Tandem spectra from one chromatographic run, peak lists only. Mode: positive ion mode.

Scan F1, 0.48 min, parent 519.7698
strong (>30%): 127.087 155.082
medium (5-30%): 70.066 129.102 175.120 226.119 390.246 442.732 443.234 519.770

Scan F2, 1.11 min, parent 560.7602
strong (>30%): 560.759
medium (5-30%): 127.087 155.082 380.655 381.157 436.193 436.692 462.208 557.752 558.249

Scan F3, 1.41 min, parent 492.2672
strong (>30%): 135.003
medium (5-30%): 127.087 132.988 155.082 187.145 213.124 238.117 244.129 256.130 341.182

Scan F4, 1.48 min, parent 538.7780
strong (>30%): 127.087 155.082 244.130
medium (5-30%): 70.065 129.103 226.120 283.141 340.162 461.741 462.242

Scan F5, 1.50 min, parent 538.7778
strong (>30%): 127.087 155.082
medium (5-30%): 70.066 129.102 226.119 244.129 283.139 340.165 461.740 462.241

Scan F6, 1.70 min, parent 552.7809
strong (>30%): 127.087 155.082
medium (5-30%): 70.065 226.118 244.130 252.135 427.218 475.744 476.244 552.775

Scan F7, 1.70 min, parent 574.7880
strong (>30%): 127.087 155.082 244.130 497.753
medium (5-30%): 70.066 147.077 156.085 226.119 498.249 574.784

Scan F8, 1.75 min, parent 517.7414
strong (>30%): 517.741
medium (5-30%): 155.082 266.111 372.161 496.726 509.225 509.728 514.731 515.232 515.730

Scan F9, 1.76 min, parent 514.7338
strong (>30%): 372.161 506.221 509.231 514.731
medium (5-30%): 127.086 254.161 370.660 372.661 445.201 509.728

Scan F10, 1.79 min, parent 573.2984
strong (>30%): 127.086 155.082 169.134 214.156 226.118 244.129
medium (5-30%): 70.066 197.128 341.183 360.153

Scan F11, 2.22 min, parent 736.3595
strong (>30%): 736.359
medium (5-30%): 110.072 197.104 214.130 257.125 585.299 663.325 663.825 727.847 728.349

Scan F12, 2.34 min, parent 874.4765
strong (>30%): 874.476
medium (5-30%): 155.081 252.135 349.187 380.229 477.282 623.350 631.355 720.402 721.406

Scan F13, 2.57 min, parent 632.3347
strong (>30%): 127.086 155.081 380.228
medium (5-30%): 70.066 126.055 129.102 186.124 252.134 283.176 390.245

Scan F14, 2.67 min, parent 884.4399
strong (>30%): 244.129 884.440
medium (5-30%): 147.076 157.097 185.093 245.132 283.176 380.229 467.259 762.879

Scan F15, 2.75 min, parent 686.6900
strong (>30%): 127.086 155.081
medium (5-30%): 70.065 126.055 129.102 195.111 226.117 252.133 283.176 380.227

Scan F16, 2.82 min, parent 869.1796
strong (>30%): 155.080 226.115 244.126 283.137 826.412
medium (5-30%): 127.085 129.100 380.225 826.665 869.180

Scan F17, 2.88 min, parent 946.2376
strong (>30%): 155.082 157.097 185.092 226.119 244.130 283.141 283.177 380.230 762.881 946.237

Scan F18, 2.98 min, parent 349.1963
strong (>30%): 349.196
medium (5-30%): 110.076 120.085 129.107
weak (<5%): 84.084 175.126 205.024 225.109 240.142 321.203

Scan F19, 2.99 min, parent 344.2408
strong (>30%): 136.081
medium (5-30%): 86.100 88.043 91.059 110.075 116.074 119.054 133.069 137.083 249.169

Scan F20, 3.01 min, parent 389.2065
strong (>30%): 116.078 130.074 156.091 159.102
medium (5-30%): 132.089 170.071 174.102 201.116 203.116 257.109

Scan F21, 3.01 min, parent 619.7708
strong (>30%): 70.070 115.094 141.112 157.107 169.108 226.133
medium (5-30%): 198.136 283.158 354.201 540.041

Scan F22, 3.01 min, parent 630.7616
strong (>30%): 70.070 115.094 127.095 155.091 157.108 226.134 283.158
medium (5-30%): 86.102 198.136 341.203

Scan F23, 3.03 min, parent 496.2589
strong (>30%): 136.081 202.091
medium (5-30%): 115.054 137.085 157.067 174.094 185.063 233.102 295.177 320.137

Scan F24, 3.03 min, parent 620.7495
strong (>30%): 70.069 84.048 86.100 115.092 141.108 155.088 226.127 283.151 478.007 540.027

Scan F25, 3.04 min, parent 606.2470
strong (>30%): 70.068 115.090 155.088 169.104 226.128 283.152
medium (5-30%): 86.100 127.092 141.108 593.342

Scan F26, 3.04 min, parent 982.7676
strong (>30%): 226.128 244.139 354.190 451.247 885.165 885.500
medium (5-30%): 297.168 694.379 786.447 884.833

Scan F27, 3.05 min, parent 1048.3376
strong (>30%): 127.091 155.088 548.342 1048.342
medium (5-30%): 226.127 252.144 984.551 984.893 985.225 985.558

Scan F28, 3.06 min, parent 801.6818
strong (>30%): 127.089 155.084 183.152 226.123 252.139 451.273 514.257 656.025 656.359 656.693

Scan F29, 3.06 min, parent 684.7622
strong (>30%): 70.067 115.088 127.089 155.084 226.122 354.181
medium (5-30%): 244.133 266.117 283.143 396.229

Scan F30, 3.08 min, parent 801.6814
strong (>30%): 127.088 155.083 183.151 226.122 349.192 451.273 514.256 656.026 656.358 656.694

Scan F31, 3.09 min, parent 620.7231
strong (>30%): 86.098 226.122 245.080 328.120 340.154 345.146 438.239 477.994 540.012 558.024

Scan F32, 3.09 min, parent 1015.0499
strong (>30%): 155.083 1015.048
medium (5-30%): 127.088 244.132 252.138 451.272 548.325 791.450 937.513 938.008

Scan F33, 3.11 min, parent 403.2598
strong (>30%): 86.098 173.131
medium (5-30%): 174.134 201.126 203.141
weak (<5%): 87.057 87.101 128.109 199.183

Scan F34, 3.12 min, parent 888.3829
strong (>30%): 202.085 365.150 478.235
medium (5-30%): 136.078 249.162 366.153 411.156 641.299 886.411 888.383

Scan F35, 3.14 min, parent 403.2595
strong (>30%): 86.098 173.130
medium (5-30%): 128.108 174.134 201.126 203.141
weak (<5%): 87.057 87.102 199.183

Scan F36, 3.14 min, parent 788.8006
strong (>30%): 304.165 433.208 548.237 661.321 739.810 788.801
medium (5-30%): 173.058 175.121 549.238 740.312

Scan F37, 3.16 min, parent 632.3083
strong (>30%): 203.105 266.117 435.274 537.769 538.271 586.758
medium (5-30%): 175.123 335.174 363.171 587.257

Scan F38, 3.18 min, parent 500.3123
strong (>30%): 187.146 215.141
medium (5-30%): 169.099 216.144 286.179
weak (<5%): 70.067 141.104 169.135 188.148

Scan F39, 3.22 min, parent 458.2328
strong (>30%): 136.077
medium (5-30%): 86.098 137.080 182.083 249.162
weak (<5%): 91.055 119.051 165.056 250.165 295.168

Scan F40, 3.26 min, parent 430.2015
strong (>30%): 136.077 192.104
medium (5-30%): 119.050 120.082 137.080 166.088 193.108 202.088 237.125 267.137

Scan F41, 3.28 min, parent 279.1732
strong (>30%): 120.082
medium (5-30%): 110.073 121.084
weak (<5%): 86.096 103.057 136.080 149.062 166.086

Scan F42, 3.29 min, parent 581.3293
strong (>30%): 261.167 279.137 309.693
medium (5-30%): 70.066 214.132 247.169 280.140 310.194 327.217 358.220

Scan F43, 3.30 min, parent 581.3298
strong (>30%): 261.166 279.137 309.693 327.217
medium (5-30%): 70.066 214.132 247.169 280.140 310.194 358.219

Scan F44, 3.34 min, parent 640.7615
strong (>30%): 136.077
medium (5-30%): 133.062 137.080 230.079 231.064 248.090 249.162 251.105 279.101 411.155

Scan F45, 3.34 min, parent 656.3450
strong (>30%): 141.104 169.099 202.085 226.121 263.141 323.175 366.217 394.212 585.306 656.345

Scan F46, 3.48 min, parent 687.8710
strong (>30%): 687.870
medium (5-30%): 229.156 383.231 480.284 631.330
weak (<5%): 252.136 268.142 434.236 481.287 618.314

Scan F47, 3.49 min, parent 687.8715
strong (>30%): 687.870
medium (5-30%): 229.156 268.143 383.231 480.284 481.286 618.313 631.327 631.830
weak (<5%): 434.237

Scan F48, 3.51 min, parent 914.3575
strong (>30%): 276.136 277.121 294.147 345.107 405.179 464.180 492.176 621.218 749.276 914.358

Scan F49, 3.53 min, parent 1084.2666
strong (>30%): 226.120 244.131 453.215 582.257 697.282 748.725 749.060 796.352 933.489
medium (5-30%): 380.234

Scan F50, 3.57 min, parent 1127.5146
strong (>30%): 226.121 244.131 453.210 533.770 582.253 600.312 646.325 646.825 767.377
medium (5-30%): 461.743

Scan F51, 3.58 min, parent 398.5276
strong (>30%): 110.072
medium (5-30%): 70.066 93.046 111.075 120.082 179.094 202.111 225.101 258.099 275.128

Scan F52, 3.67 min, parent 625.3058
strong (>30%): 622.031
medium (5-30%): 136.077 477.992 540.009 623.035
weak (<5%): 279.137 455.994 475.995 541.012 558.018

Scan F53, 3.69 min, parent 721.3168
strong (>30%): 120.081 175.120 230.079 304.164 349.154 433.203 548.233 661.315
medium (5-30%): 235.108 277.120

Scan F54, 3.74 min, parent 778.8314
strong (>30%): 120.082 173.056 175.120 230.079 304.163 345.106 433.206 548.233 661.317
medium (5-30%): 492.174

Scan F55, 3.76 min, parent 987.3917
strong (>30%): 938.398 938.900 939.403 941.409 941.912 942.415 987.390
medium (5-30%): 86.098 204.088 582.252

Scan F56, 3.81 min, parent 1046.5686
strong (>30%): 535.289 632.341 729.394 730.396 1046.568
medium (5-30%): 438.236 536.293 609.342 633.343 876.461

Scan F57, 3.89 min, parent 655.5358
strong (>30%): 136.076
medium (5-30%): 110.072 133.061 137.080 231.063 248.089 258.100 275.127 376.187 588.278

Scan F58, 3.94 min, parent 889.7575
strong (>30%): 244.130 389.182
medium (5-30%): 136.076 147.077 226.119 233.129 245.133 355.162 614.293 857.415

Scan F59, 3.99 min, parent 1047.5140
strong (>30%): 244.130
medium (5-30%): 147.077 226.120 227.104 245.132 278.151 355.162 389.183 614.293 632.305

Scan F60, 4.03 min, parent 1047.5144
strong (>30%): 244.129
medium (5-30%): 136.076 183.150 204.087 211.145 226.119 334.160 389.183 643.364 729.381

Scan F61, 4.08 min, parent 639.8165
strong (>30%): 263.139 333.063
medium (5-30%): 70.066 136.076 252.134 323.173 462.269 505.311 533.309 585.301

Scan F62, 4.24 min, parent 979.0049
strong (>30%): 136.076 248.088 376.186 411.152 473.239 570.289 597.310 667.343 861.448 862.456

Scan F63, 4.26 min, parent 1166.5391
strong (>30%): 136.075 226.117 267.134 355.161 389.181 614.290 728.360 1074.484 1082.490 1083.494

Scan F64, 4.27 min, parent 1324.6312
strong (>30%): 136.076 226.117 292.129 355.159 389.180 728.364 778.386 778.889 1074.487 1142.566

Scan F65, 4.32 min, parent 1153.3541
strong (>30%): 279.134
medium (5-30%): 280.138 544.276 835.433 885.971 982.527 983.024 1079.576 1080.080 1080.578

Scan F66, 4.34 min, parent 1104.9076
strong (>30%): 376.186 473.239 570.293 667.346 861.449 862.452
medium (5-30%): 279.134 377.190 474.242 668.346

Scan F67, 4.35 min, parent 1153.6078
strong (>30%): 279.134
medium (5-30%): 70.067 280.138 544.272 835.429 982.520 983.021 1079.579 1080.076 1080.579

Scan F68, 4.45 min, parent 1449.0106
strong (>30%): 535.286 729.390 730.393
medium (5-30%): 438.233 536.289 614.327 632.338 633.341 731.397 876.459

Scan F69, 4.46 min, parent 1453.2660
strong (>30%): 535.286 729.390 730.393
medium (5-30%): 438.233 536.289 614.328 632.338 633.341 731.396 876.458

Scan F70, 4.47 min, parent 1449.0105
strong (>30%): 535.286 729.390 730.393
medium (5-30%): 438.234 536.288 614.328 632.338 633.341 731.396 876.459

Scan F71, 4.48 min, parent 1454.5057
strong (>30%): 535.286 729.390 730.393 1454.507
medium (5-30%): 438.233 536.290 614.328 632.338 731.394 876.458

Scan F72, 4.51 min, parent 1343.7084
strong (>30%): 438.234 535.286 729.392 730.395
medium (5-30%): 536.287 614.327 632.341 1015.532 1016.033 1080.078

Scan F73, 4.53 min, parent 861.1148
strong (>30%): 120.080 136.075 279.133 302.150 376.187 473.238 570.292 667.344 696.368 697.371

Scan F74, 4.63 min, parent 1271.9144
strong (>30%): 438.234 535.287 632.338 696.369 729.391 730.393 1121.585 1121.922
medium (5-30%): 697.371 1024.525

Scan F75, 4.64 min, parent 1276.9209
strong (>30%): 233.130 438.235 535.286 696.370 697.373 729.392 730.392 1121.590 1121.919 1122.255

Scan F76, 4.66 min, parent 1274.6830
strong (>30%): 438.234 535.283 632.341 696.368 697.373 729.391 730.394 1121.586 1121.919 1122.252

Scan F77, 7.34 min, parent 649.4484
strong (>30%): 649.450
weak (<5%): 90.978

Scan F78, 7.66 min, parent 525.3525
strong (>30%): 525.352
medium (5-30%): 184.075 389.260
weak (<5%): 194.935

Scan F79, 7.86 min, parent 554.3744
strong (>30%): 554.373
medium (5-30%): 551.633
weak (<5%): 175.132 331.208 389.250 426.816 448.309

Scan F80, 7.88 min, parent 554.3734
strong (>30%): 554.373
weak (<5%): 80.949 164.926 389.257 551.639

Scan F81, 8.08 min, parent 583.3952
strong (>30%): 583.395
medium (5-30%): 447.301
weak (<5%): 115.075 117.093 331.211 371.252 389.249 505.333

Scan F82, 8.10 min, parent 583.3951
strong (>30%): 583.393
medium (5-30%): 368.349 447.298 505.345
weak (<5%): 117.092 313.197 389.257

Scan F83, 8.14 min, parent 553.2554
strong (>30%): 553.260
medium (5-30%): 419.180 550.635 551.634
weak (<5%): 184.076 420.185

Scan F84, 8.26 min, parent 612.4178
strong (>30%): 612.416
weak (<5%): 157.105 331.213 390.266 447.300 563.379

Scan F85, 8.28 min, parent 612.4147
strong (>30%): 612.415
medium (5-30%): 447.295
weak (<5%): 117.089 175.132 233.178 255.161 313.203 389.251 505.342 563.372

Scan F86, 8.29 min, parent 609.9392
strong (>30%): 117.093 175.133 389.258 447.291 505.338
medium (5-30%): 157.104 545.363

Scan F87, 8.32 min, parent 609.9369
strong (>30%): 111.081 184.077 389.251 447.296

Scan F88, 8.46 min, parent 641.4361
strong (>30%): 641.439
medium (5-30%): 117.091 389.251
weak (<5%): 164.931 184.890 186.123 332.211 447.299 505.329 563.378

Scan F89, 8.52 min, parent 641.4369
strong (>30%): 641.440
medium (5-30%): 505.343
weak (<5%): 389.248 527.351 563.383

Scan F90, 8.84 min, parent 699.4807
strong (>30%): 699.479
medium (5-30%): 447.298
weak (<5%): 138.059 184.073 311.296 339.288 505.332 563.370

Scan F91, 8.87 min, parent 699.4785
strong (>30%): 699.479
medium (5-30%): 184.073
weak (<5%): 184.890 339.292 389.254 447.292

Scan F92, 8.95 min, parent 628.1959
strong (>30%): 223.065 285.012 299.063 355.072 356.072
medium (5-30%): 225.044 267.000 357.071 359.030 371.103

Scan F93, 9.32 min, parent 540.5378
strong (>30%): 256.264 284.298 311.296 540.539
medium (5-30%): 102.092 257.268 282.282 283.263 285.296 312.300

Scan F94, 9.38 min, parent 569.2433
strong (>30%): 164.921
medium (5-30%): 142.941 566.628 567.622
weak (<5%): 166.918 282.283 283.285 298.272 309.279 566.553

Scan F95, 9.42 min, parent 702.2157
strong (>30%): 223.065 285.011 299.063 355.072 356.073 359.030
medium (5-30%): 281.053 357.071 371.103 429.092

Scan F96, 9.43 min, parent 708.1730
strong (>30%): 708.173
medium (5-30%): 164.921 223.067 224.065 301.063 355.072 356.072 357.072 358.071 361.031

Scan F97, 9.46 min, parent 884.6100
strong (>30%): 884.610
weak (<5%): 184.074 305.982

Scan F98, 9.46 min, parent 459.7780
strong (>30%): 264.271 265.274
medium (5-30%): 184.075 188.973 218.981 236.990 282.285 339.210 340.212 341.202

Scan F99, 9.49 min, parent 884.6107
strong (>30%): 884.611
medium (5-30%): 184.075
weak (<5%): 262.260 284.000 305.980 538.535 546.517 556.528 557.538 882.487

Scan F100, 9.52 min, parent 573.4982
strong (>30%): 573.499
medium (5-30%): 184.889 571.469
weak (<5%): 80.948 164.922

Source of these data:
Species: Homo sapiens
Acquired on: maXis
This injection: material: saliva; extract: methanol; time: time point 4
Project: SEED - Saliva Metabolomics
Tags: SEED, Saliva
